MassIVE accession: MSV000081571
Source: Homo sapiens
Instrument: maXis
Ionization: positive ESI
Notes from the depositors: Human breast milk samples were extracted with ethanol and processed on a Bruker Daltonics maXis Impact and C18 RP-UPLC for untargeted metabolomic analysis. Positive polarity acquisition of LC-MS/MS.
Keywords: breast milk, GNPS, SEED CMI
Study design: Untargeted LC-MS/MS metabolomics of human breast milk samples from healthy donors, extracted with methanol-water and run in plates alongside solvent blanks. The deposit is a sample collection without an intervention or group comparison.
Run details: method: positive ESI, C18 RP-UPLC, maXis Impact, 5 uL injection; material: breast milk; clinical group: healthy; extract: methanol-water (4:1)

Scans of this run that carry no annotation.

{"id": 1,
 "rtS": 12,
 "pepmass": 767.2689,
 "mass_to_charge": [126.0581, 138.0515, 168.0656, 186.0762, 204.0851, 205.0909, 245.0505, 296.0979, 305.0739, 350.1446, 366.1419, 367.1445, 377.1194, 388.1084, 389.1084, 406.1158, 448.1232, 450.1628, 450.6588, 512.2009, 520.1470, 523.1813, 523.6861, 524.1717, 531.1783, 550.1714, 551.1758, 610.1786, 611.1870, 621.2067, 621.7105, 622.2126, 694.2283, 694.7315, 756.2348, 758.2458],
 "rel_int": [60, 163, 190, 114, 999, 80, 88, 48, 125, 50, 230, 84, 76, 273, 64, 112, 50, 79, 103, 130, 59, 108, 53, 62, 76, 57, 84, 120, 48, 90, 127, 100, 90, 127, 131, 52]}

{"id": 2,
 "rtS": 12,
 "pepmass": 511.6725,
 "mass_to_charge": [126.0538, 138.0544, 139.0586, 143.0178, 144.0651, 161.0306, 168.0648, 169.0347, 173.0291, 185.0310, 186.0761, 187.0438, 197.0311, 203.0384, 204.0870, 205.0900, 215.0406, 227.0418, 245.0500, 246.0525, 247.0490, 257.0492, 262.0751, 263.0610, 264.0623, 265.0628, 268.0627, 286.0791, 298.0764, 305.0719, 306.0719, 307.0702, 365.0992, 366.1400, 383.1028, 388.1084],
 "rel_int": [56, 999, 102, 63, 84, 73, 308, 51, 44, 58, 237, 73, 37, 78, 506, 76, 80, 49, 472, 120, 99, 40, 37, 502, 85, 51, 46, 62, 56, 330, 66, 67, 196, 59, 53, 58]}

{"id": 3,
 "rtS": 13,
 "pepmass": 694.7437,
 "mass_to_charge": [174.0431, 183.0502, 255.0718, 264.0760, 265.0772, 273.0798, 305.0724, 336.0966, 345.1019, 346.1038, 347.0835, 354.1072, 355.1082, 365.0923, 425.1080],
 "rel_int": [35, 59, 87, 217, 39, 119, 108, 67, 280, 57, 37, 999, 231, 74, 34]}

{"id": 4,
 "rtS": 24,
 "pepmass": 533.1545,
 "mass_to_charge": [152.0210, 182.0333, 191.0376, 192.0411, 200.0425, 209.0477, 242.0549, 261.0270, 263.0587, 272.0644, 279.0366, 281.0681, 282.0705, 321.0492, 344.0826, 353.0902, 362.0963, 363.0591, 363.0994, 364.0921, 381.0696],
 "rel_int": [35, 217, 359, 32, 252, 33, 62, 62, 292, 350, 112, 154, 31, 124, 122, 422, 999, 47, 57, 41, 74]}

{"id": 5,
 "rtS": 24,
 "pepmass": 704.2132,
 "mass_to_charge": [145.0498, 163.0596, 325.1119, 353.0923, 362.0962, 365.1049, 366.1089],
 "rel_int": [49, 140, 58, 43, 302, 999, 61]}

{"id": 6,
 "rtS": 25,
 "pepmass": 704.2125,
 "mass_to_charge": [145.0493, 163.0595, 325.1126, 353.0913, 362.0962, 365.1047, 366.1085],
 "rel_int": [51, 136, 52, 46, 285, 999, 63]}

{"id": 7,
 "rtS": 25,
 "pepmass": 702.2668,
 "mass_to_charge": [91.0394, 127.0384, 145.0493, 163.0595, 164.0648, 272.0648, 281.0704, 325.1117, 343.1212, 353.0903, 362.0958, 363.0998, 365.1046],
 "rel_int": [30, 56, 206, 539, 35, 69, 62, 213, 59, 151, 999, 76, 131]}

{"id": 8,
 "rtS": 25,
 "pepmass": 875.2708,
 "mass_to_charge": [353.0939, 362.0961, 363.0989, 533.1549, 533.6561],
 "rel_int": [49, 999, 74, 120, 48]}

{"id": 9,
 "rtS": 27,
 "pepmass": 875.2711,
 "mass_to_charge": [353.0891, 362.0957, 363.0999, 533.1551, 533.6558],
 "rel_int": [47, 999, 77, 118, 57]}

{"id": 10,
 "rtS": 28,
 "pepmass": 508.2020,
 "mass_to_charge": [120.0799, 121.0814, 131.0499, 163.0603, 166.0860, 167.0552, 167.0931, 365.1041],
 "rel_int": [999, 99, 35, 47, 541, 30, 76, 158]}

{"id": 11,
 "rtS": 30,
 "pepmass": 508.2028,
 "mass_to_charge": [103.0530, 120.0804, 121.0833, 131.0495, 149.0584, 166.0854, 167.0890, 365.1030],
 "rel_int": [55, 999, 121, 31, 84, 719, 91, 33]}

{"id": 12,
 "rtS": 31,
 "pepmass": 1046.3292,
 "mass_to_charge": [163.0581, 325.1132, 343.1237, 362.0963, 363.0975, 365.1057, 533.1545, 533.6568, 534.1555],
 "rel_int": [44, 89, 59, 999, 74, 133, 334, 144, 104]}

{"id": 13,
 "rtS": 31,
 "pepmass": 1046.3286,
 "mass_to_charge": [325.1117, 343.1269, 362.0970, 363.1013, 365.1049, 533.1526, 533.6566, 534.1545],
 "rel_int": [69, 64, 999, 94, 157, 352, 150, 38]}

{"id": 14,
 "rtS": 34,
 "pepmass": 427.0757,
 "mass_to_charge": [98.9727, 143.0004, 149.0225, 152.8728, 158.9992, 161.0060, 163.0562, 170.9943, 172.0016, 174.0422, 177.0037, 182.0326, 185.0197, 189.0069, 192.0472, 201.0060, 203.0186, 207.0187, 210.9641, 213.0075, 219.0167, 237.0308, 238.0276, 243.0211, 261.0294, 272.0647, 274.0509, 276.0846, 279.0369, 281.0396, 297.0474, 297.0872],
 "rel_int": [135, 48, 34, 40, 77, 65, 39, 111, 49, 59, 65, 42, 82, 150, 39, 164, 58, 78, 39, 90, 146, 159, 37, 43, 482, 39, 34, 37, 999, 65, 56, 55]}

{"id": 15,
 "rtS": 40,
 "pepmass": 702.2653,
 "mass_to_charge": [110.9719, 127.0380, 145.0499, 146.0250, 163.0592, 163.0904, 164.0594, 212.0419, 263.0569, 272.0644, 279.0341, 282.0727, 321.0594, 325.1152, 326.1209, 331.0439, 353.0992, 357.2068, 359.2216, 362.0977, 363.0992, 364.1016, 365.1044, 483.1111],
 "rel_int": [30, 56, 67, 33, 412, 33, 37, 36, 67, 49, 35, 37, 39, 166, 81, 39, 100, 77, 73, 999, 98, 38, 426, 31]}

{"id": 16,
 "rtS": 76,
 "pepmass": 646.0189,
 "mass_to_charge": [249.0931, 290.9034, 426.3069, 436.7961, 441.0180, 467.9453, 481.0582, 500.8108, 510.6071, 511.8644, 541.8485, 644.0122, 646.0104],
 "rel_int": [72, 52, 78, 63, 59, 54, 60, 52, 67, 52, 65, 999, 63]}

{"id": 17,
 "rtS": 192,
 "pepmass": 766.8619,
 "mass_to_charge": [102.0595, 181.0946, 183.1486, 199.0699, 211.1434, 217.0855, 225.1700, 227.0978, 283.1671, 304.1125, 314.1294, 331.1849, 339.6862, 340.1939, 383.1505, 398.2578, 404.2008, 404.7031, 448.2270, 456.7305, 457.7183, 482.2403, 484.2955, 512.2931, 513.3016, 546.7504, 555.7658, 556.2634, 575.9257, 576.2601, 576.5979, 693.8036, 696.3647, 697.3746, 722.3256],
 "rel_int": [155, 138, 801, 273, 204, 263, 199, 166, 143, 125, 188, 160, 390, 288, 123, 214, 210, 193, 141, 241, 141, 174, 135, 999, 362, 165, 144, 131, 351, 139, 248, 163, 142, 177, 146]}

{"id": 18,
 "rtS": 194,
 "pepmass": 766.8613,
 "mass_to_charge": [102.0538, 136.0745, 175.1180, 183.1484, 199.0703, 211.1436, 217.0805, 227.1142, 255.1074, 270.1851, 272.1334, 286.1049, 296.1222, 304.1095, 331.1717, 331.6738, 339.6854, 340.1884, 348.6890, 398.2490, 404.2006, 404.7029, 415.2752, 477.2258, 482.7342, 484.3006, 512.2930, 513.2969, 555.7705, 556.2562, 575.9255, 576.2625, 591.2596, 678.3726, 693.7922, 696.3864],
 "rel_int": [99, 93, 299, 689, 110, 164, 136, 107, 96, 100, 164, 91, 112, 124, 170, 138, 122, 210, 122, 315, 169, 124, 93, 130, 124, 107, 999, 194, 96, 121, 165, 93, 106, 106, 104, 112]}

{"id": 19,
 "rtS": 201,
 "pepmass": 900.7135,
 "mass_to_charge": [84.0789, 116.0719, 129.1038, 157.0969, 171.1099, 197.1602, 202.1160, 211.1402, 240.1348, 258.1444, 298.1791, 299.1757, 309.1590, 313.1507, 327.1656, 329.2213, 353.1432, 353.2187, 354.1728, 354.2055, 370.1708, 371.2252, 372.2272, 413.2105, 441.2068, 442.2107, 556.2752, 668.4014, 767.3578, 839.6873, 853.9352, 854.4431, 871.6885, 871.9379, 882.4457, 900.7157],
 "rel_int": [100, 167, 121, 95, 131, 91, 152, 99, 379, 156, 176, 136, 153, 103, 242, 93, 102, 253, 98, 97, 171, 999, 101, 91, 283, 95, 166, 120, 95, 92, 92, 174, 139, 257, 118, 439]}

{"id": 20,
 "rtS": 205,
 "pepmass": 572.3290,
 "mass_to_charge": [86.0951, 110.0707, 138.0616, 169.1326, 183.1465, 201.1276, 205.1136, 211.1484, 214.1552, 219.1281, 240.1637, 252.1131, 253.1077, 263.1366, 270.1179, 282.1800, 308.1715, 308.6847, 334.1811, 365.2020, 379.1749, 399.7307, 400.2268, 405.2191, 413.7351, 414.2253, 415.2670, 448.2242, 449.2340, 456.2763, 456.7778, 474.2505, 476.2271, 478.2958, 519.2614, 545.2761],
 "rel_int": [138, 335, 176, 201, 999, 103, 118, 514, 171, 110, 164, 226, 109, 110, 102, 433, 115, 146, 138, 616, 158, 100, 121, 119, 290, 140, 115, 226, 114, 136, 100, 261, 149, 212, 216, 186]}

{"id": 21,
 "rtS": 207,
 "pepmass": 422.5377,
 "mass_to_charge": [112.9945, 130.9989, 140.0728, 167.0244, 185.0359, 195.0365, 223.0607, 228.9700, 237.9875, 264.9361, 265.9710, 269.8187, 286.8943, 292.9847, 310.0060, 313.1303, 318.9897, 331.9566, 332.9452, 359.1111, 367.4088, 385.3843, 387.2300, 387.9808, 393.0252, 393.9697, 419.2865],
 "rel_int": [468, 430, 381, 999, 449, 415, 391, 372, 473, 574, 381, 405, 439, 391, 425, 434, 589, 565, 430, 560, 622, 517, 488, 473, 420, 652, 468]}

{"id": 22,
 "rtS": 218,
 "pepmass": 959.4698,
 "mass_to_charge": [143.1159, 183.1487, 189.1198, 211.1437, 212.1459, 213.1126, 286.1754, 287.1767, 385.2491, 427.9870, 644.0073, 788.3824, 826.3773, 858.3983, 858.6624, 858.8956, 859.1378, 859.4115, 887.9093],
 "rel_int": [44, 341, 82, 341, 47, 37, 999, 197, 56, 31, 32, 32, 68, 51, 30, 81, 31, 39, 39]}

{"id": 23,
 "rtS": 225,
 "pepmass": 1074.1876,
 "mass_to_charge": [183.1512, 185.1621, 211.1426, 212.1443, 233.0786, 270.1464, 286.1743, 287.1842, 302.1693, 315.1371, 528.8052, 774.9914, 813.0292, 845.3994, 869.0751, 888.3535, 899.0925, 903.8824, 939.7722, 940.0953, 940.4396, 945.7746, 968.7736, 979.1174, 1000.0964],
 "rel_int": [124, 30, 311, 43, 43, 31, 999, 148, 39, 33, 38, 62, 36, 34, 47, 43, 36, 45, 42, 44, 49, 43, 36, 53, 35]}

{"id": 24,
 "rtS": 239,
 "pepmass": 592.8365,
 "mass_to_charge": [86.0967, 120.0790, 129.1019, 171.1082, 181.0943, 196.1414, 197.1037, 198.1227, 214.1285, 215.1344, 217.1329, 226.1170, 226.1458, 227.1594, 244.1675, 245.1686, 294.1773, 296.1718, 311.2013, 313.1999, 341.1505, 357.2484, 392.1946, 426.2358, 444.2410, 460.2179, 468.2889, 476.2913, 484.7868, 488.2101, 507.2196, 519.3165, 575.3414, 582.3590, 583.3668, 584.3389],
 "rel_int": [128, 312, 164, 199, 112, 89, 238, 294, 188, 95, 217, 999, 118, 93, 384, 139, 131, 202, 98, 118, 206, 120, 105, 92, 209, 102, 103, 95, 224, 109, 268, 89, 103, 200, 109, 134]}

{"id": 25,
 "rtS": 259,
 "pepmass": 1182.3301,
 "mass_to_charge": [157.1343, 183.1490, 185.1270, 197.1262, 228.1379, 237.1324, 252.1111, 280.1642, 298.1758, 298.2111, 315.2004, 372.1574, 379.1753, 408.2171, 411.2927, 426.2254, 485.2382, 572.3309, 577.3123, 598.3289, 784.9447, 785.4401, 849.9705, 850.4850, 862.4797, 863.4884, 866.4766, 866.9754, 907.0296, 988.5381, 1008.6259, 1114.3029, 1143.6531, 1144.6483, 1145.6704, 1176.3285],
 "rel_int": [229, 127, 257, 239, 125, 130, 196, 125, 145, 999, 145, 141, 135, 158, 178, 195, 138, 135, 172, 133, 344, 254, 132, 148, 277, 192, 159, 154, 197, 172, 175, 137, 471, 251, 165, 131]}

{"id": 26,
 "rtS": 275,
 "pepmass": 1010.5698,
 "mass_to_charge": [101.0702, 136.0741, 143.1156, 159.1121, 169.1321, 183.1502, 197.1272, 205.1163, 211.1407, 230.1154, 252.1082, 280.1648, 282.1793, 298.1754, 313.1863, 325.1862, 360.1945, 365.2071, 396.2202, 413.7329, 426.2274, 427.2400, 448.2286, 470.7697, 509.3108, 566.3318, 572.3265, 578.2718, 622.4018, 658.3531, 729.3974, 740.3762, 792.5012, 854.4194, 862.4750, 863.4781],
 "rel_int": [186, 346, 316, 213, 801, 306, 435, 651, 300, 230, 282, 621, 392, 387, 321, 999, 247, 328, 759, 396, 351, 227, 525, 286, 577, 252, 531, 230, 343, 220, 460, 216, 310, 217, 455, 264]}

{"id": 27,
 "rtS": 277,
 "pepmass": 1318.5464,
 "mass_to_charge": [183.1486, 197.1283, 211.1391, 226.1184, 226.1498, 230.1154, 272.1740, 280.1679, 300.1725, 326.1869, 354.1782, 355.1834, 369.1914, 387.2029, 408.2220, 415.2493, 426.2312, 448.2388, 453.2458, 468.2578, 469.2610, 470.2680, 486.2623, 509.3069, 552.3198, 572.3301, 572.8340, 663.4402, 729.3893, 784.9429, 785.4479, 862.4830, 873.5559, 956.0648, 1143.6490, 1144.6549],
 "rel_int": [239, 268, 220, 464, 280, 253, 511, 321, 516, 236, 679, 299, 490, 602, 219, 253, 902, 242, 638, 849, 273, 225, 275, 244, 390, 652, 360, 239, 234, 470, 358, 548, 309, 266, 999, 693]}

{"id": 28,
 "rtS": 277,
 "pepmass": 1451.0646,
 "mass_to_charge": [164.1077, 183.1493, 200.1283, 255.1574, 277.1893, 278.1947, 305.1862, 306.1863, 323.1991, 354.1734, 402.2338, 415.2586, 453.2493, 515.3234, 516.3212, 552.3187, 567.3223, 666.3603, 730.9117, 862.4797, 866.9680, 934.5196, 985.5914, 1361.5331, 1436.8109, 1437.0576, 1437.3099, 1437.4271, 1437.5631, 1437.8162, 1437.9062, 1438.0686, 1438.2992, 1438.5398, 1441.0597, 1442.3011],
 "rel_int": [305, 154, 88, 66, 838, 162, 999, 193, 80, 68, 96, 76, 84, 413, 227, 153, 72, 81, 71, 101, 68, 83, 87, 93, 123, 231, 502, 68, 666, 703, 107, 270, 127, 107, 84, 88]}

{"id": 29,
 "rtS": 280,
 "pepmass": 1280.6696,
 "mass_to_charge": [169.0945, 183.1479, 197.1270, 211.1442, 226.1175, 233.1290, 245.1303, 268.1648, 318.1459, 324.2245, 340.1628, 367.2358, 410.2377, 411.2440, 437.2207, 453.2432, 465.2108, 473.2335, 480.3156, 523.3264, 566.3288, 578.2975, 579.3038, 677.3923, 889.5563, 925.4867, 1030.5428, 1037.5461, 1038.0544, 1038.5413, 1039.0444, 1135.6106, 1136.1047, 1136.6077, 1137.1191, 1143.6204],
 "rel_int": [388, 530, 195, 562, 999, 288, 285, 498, 339, 273, 403, 572, 771, 260, 310, 482, 500, 361, 251, 205, 695, 704, 236, 339, 188, 251, 192, 320, 322, 214, 200, 537, 997, 384, 255, 280]}

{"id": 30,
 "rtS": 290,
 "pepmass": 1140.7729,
 "mass_to_charge": [159.0938, 169.1340, 183.1472, 197.1279, 198.1248, 205.1167, 211.1432, 226.1181, 226.1533, 252.1078, 298.1781, 309.1620, 323.1700, 325.1853, 327.1679, 354.1817, 355.2332, 356.1943, 396.2260, 408.2600, 426.2375, 436.2542, 440.2510, 448.2315, 453.2513, 470.2424, 511.2883, 552.3101, 598.3105, 624.3656, 697.3778, 862.4773, 946.5242, 952.5529, 1051.5933, 1052.6086],
 "rel_int": [138, 189, 311, 126, 134, 141, 316, 999, 167, 191, 133, 135, 403, 172, 230, 236, 173, 162, 156, 125, 158, 203, 156, 150, 140, 125, 345, 147, 216, 374, 197, 144, 135, 124, 332, 152]}

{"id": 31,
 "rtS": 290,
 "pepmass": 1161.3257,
 "mass_to_charge": [115.0879, 136.0751, 169.0943, 183.1474, 198.1244, 211.1438, 219.1475, 226.1182, 227.1168, 233.1297, 245.1315, 261.1195, 268.1638, 315.2032, 323.1685, 324.2263, 326.1704, 340.1663, 367.2343, 410.2366, 436.2531, 438.2632, 453.2587, 465.2059, 473.2442, 474.2436, 566.3347, 578.2970, 619.8293, 620.3226, 677.3988, 717.8937, 776.4595, 816.9033, 889.5420, 1013.5529],
 "rel_int": [185, 173, 285, 769, 277, 525, 171, 999, 226, 174, 226, 169, 375, 239, 167, 184, 194, 321, 261, 417, 160, 157, 262, 258, 274, 161, 211, 191, 176, 231, 170, 165, 169, 163, 223, 195]}

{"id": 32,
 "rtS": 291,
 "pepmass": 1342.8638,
 "mass_to_charge": [183.1483, 198.1269, 211.1450, 226.1171, 244.1648, 245.1322, 268.1741, 282.1798, 318.1420, 324.2233, 340.1625, 344.1986, 367.2334, 396.2268, 410.2434, 437.2244, 453.2491, 465.2126, 473.2430, 480.3123, 566.3281, 567.3289, 572.3265, 578.2991, 584.3030, 584.8004, 636.2935, 677.3948, 682.3670, 682.8720, 889.5494, 924.4553, 942.5099, 1127.1267, 1167.6102, 1168.6038],
 "rel_int": [406, 260, 388, 999, 275, 237, 227, 198, 303, 254, 387, 206, 493, 204, 472, 286, 390, 307, 245, 193, 652, 281, 227, 275, 589, 322, 190, 193, 386, 224, 212, 246, 261, 205, 313, 261]}

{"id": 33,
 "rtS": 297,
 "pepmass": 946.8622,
 "mass_to_charge": [101.0698, 110.0719, 115.0875, 129.0662, 136.0751, 138.0530, 159.0935, 169.1319, 183.1486, 197.1290, 198.1246, 199.1081, 204.0868, 211.1433, 226.1180, 230.1163, 245.1312, 282.1799, 305.1583, 323.1705, 325.1914, 327.1644, 339.2073, 342.1797, 354.1750, 397.2168, 426.2314, 436.2507, 453.2426, 507.2230, 511.2926, 566.3200, 598.3066, 624.3708, 663.3807, 697.3667],
 "rel_int": [177, 108, 114, 122, 180, 161, 107, 130, 437, 129, 278, 123, 170, 512, 999, 160, 133, 141, 119, 180, 116, 109, 178, 109, 320, 104, 113, 198, 172, 232, 159, 126, 156, 263, 109, 172]}

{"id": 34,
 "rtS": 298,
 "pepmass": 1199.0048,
 "mass_to_charge": [110.0716, 183.1484, 198.1251, 211.1423, 226.1177, 227.1194, 257.1236, 309.1550, 323.1703, 327.1632, 339.2007, 342.1841, 354.1755, 388.1610, 408.2565, 436.2564, 437.2575, 452.2820, 453.2385, 469.2758, 470.2410, 507.2222, 511.2888, 598.3008, 624.3739, 626.3734, 640.3796, 640.8857, 687.3788, 687.8815, 688.3876, 893.4994, 905.4899, 1059.6232, 1060.6157, 1143.6512],
 "rel_int": [131, 426, 177, 361, 999, 129, 118, 165, 299, 208, 153, 117, 142, 95, 121, 388, 174, 119, 100, 201, 172, 119, 205, 141, 235, 115, 179, 128, 528, 411, 179, 108, 107, 217, 135, 131]}

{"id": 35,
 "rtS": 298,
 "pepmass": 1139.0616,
 "mass_to_charge": [101.0720, 129.1081, 136.0756, 138.0552, 169.0958, 183.1482, 198.1220, 204.0872, 211.1431, 226.1179, 227.1199, 257.1227, 323.1715, 325.1854, 339.2047, 340.1592, 341.1799, 342.1881, 354.1719, 356.1892, 366.1429, 436.2526, 437.2670, 452.2823, 453.2490, 470.2341, 480.3149, 511.2881, 578.3005, 598.2951, 624.3743, 662.4193, 677.3997, 905.4902, 946.5408, 1059.6210],
 "rel_int": [177, 114, 182, 105, 120, 589, 160, 135, 440, 999, 211, 124, 249, 112, 126, 204, 200, 129, 142, 228, 108, 312, 125, 111, 105, 155, 131, 129, 126, 174, 153, 114, 119, 150, 117, 210]}

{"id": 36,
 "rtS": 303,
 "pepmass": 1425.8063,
 "mass_to_charge": [183.1485, 198.1229, 211.1432, 226.1176, 226.1504, 257.1241, 309.1570, 323.1696, 327.1658, 339.2012, 408.2596, 422.2391, 436.2540, 437.2579, 440.2495, 470.2420, 511.2865, 598.3017, 624.3707, 640.3715, 640.8795, 697.3702, 834.5062, 893.4894, 893.9871, 1015.8254, 1016.3306, 1059.6202, 1189.9144, 1190.1620, 1190.4169, 1190.6694, 1190.9169, 1354.1040, 1354.4374, 1354.7656],
 "rel_int": [300, 126, 328, 999, 119, 123, 119, 292, 198, 142, 191, 134, 660, 147, 156, 179, 263, 237, 349, 207, 149, 200, 130, 128, 133, 121, 123, 144, 142, 266, 145, 168, 112, 178, 160, 118]}

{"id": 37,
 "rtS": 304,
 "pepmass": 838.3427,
 "mass_to_charge": [101.0725, 110.0720, 120.0803, 129.1011, 136.0749, 169.1366, 183.1481, 198.1244, 200.1400, 211.1431, 212.1447, 217.1320, 226.1187, 226.1532, 227.1038, 233.1347, 240.1371, 245.1294, 252.1077, 257.1226, 261.1224, 282.1752, 318.1463, 323.1714, 324.2276, 339.2008, 340.1597, 340.1859, 354.1748, 367.2272, 436.2571, 453.2407, 507.2180, 511.2833, 578.2963, 598.3026],
 "rel_int": [124, 107, 154, 186, 234, 126, 357, 150, 107, 327, 115, 112, 999, 126, 122, 186, 116, 163, 129, 116, 116, 117, 167, 180, 124, 147, 185, 137, 185, 115, 159, 113, 107, 104, 121, 138]}

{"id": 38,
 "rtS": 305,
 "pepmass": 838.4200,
 "mass_to_charge": [101.0724, 110.0702, 120.0791, 169.0956, 169.1349, 183.1470, 197.1288, 198.1225, 209.0878, 211.1425, 212.1432, 217.1328, 226.1175, 226.1525, 227.1064, 227.1720, 233.1240, 245.1279, 282.1853, 318.1385, 323.1701, 325.1840, 340.1702, 354.1754, 367.2323, 396.2235, 436.2432, 453.2429, 473.2343, 484.2594, 507.2192, 511.2835, 566.3221, 578.2968, 606.3575, 624.3673],
 "rel_int": [218, 170, 181, 167, 213, 431, 190, 166, 125, 541, 140, 238, 999, 205, 155, 126, 157, 167, 232, 146, 300, 133, 168, 160, 158, 134, 116, 156, 165, 119, 114, 116, 130, 171, 131, 183]}

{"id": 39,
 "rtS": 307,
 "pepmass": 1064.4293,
 "mass_to_charge": [129.1037, 155.1183, 169.1347, 183.1492, 197.1299, 198.1234, 203.1197, 211.1431, 226.1176, 226.1523, 227.1177, 228.1343, 245.1254, 282.1806, 309.1534, 310.2089, 323.1690, 327.1673, 339.2008, 354.1737, 396.2289, 436.2493, 453.2441, 470.2419, 507.2234, 511.2827, 525.3304, 598.2964, 624.3658, 697.3666, 719.3919, 721.4205, 729.4025, 862.4667, 946.5355, 1059.6230],
 "rel_int": [108, 160, 250, 535, 149, 343, 357, 382, 999, 217, 140, 107, 141, 133, 197, 114, 326, 142, 123, 237, 115, 422, 251, 153, 143, 190, 115, 213, 302, 167, 131, 103, 114, 132, 182, 177]}

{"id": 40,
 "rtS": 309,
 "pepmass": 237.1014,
 "mass_to_charge": [110.9764, 131.0507, 137.0073, 142.9996, 146.9968, 157.0000, 164.0726, 167.0179, 178.1211, 183.0670, 184.0682, 191.1574, 201.0778, 202.0747, 219.0891, 220.0940, 237.0992],
 "rel_int": [38, 30, 25, 60, 25, 23, 25, 30, 25, 125, 30, 33, 126, 26, 322, 83, 999]}
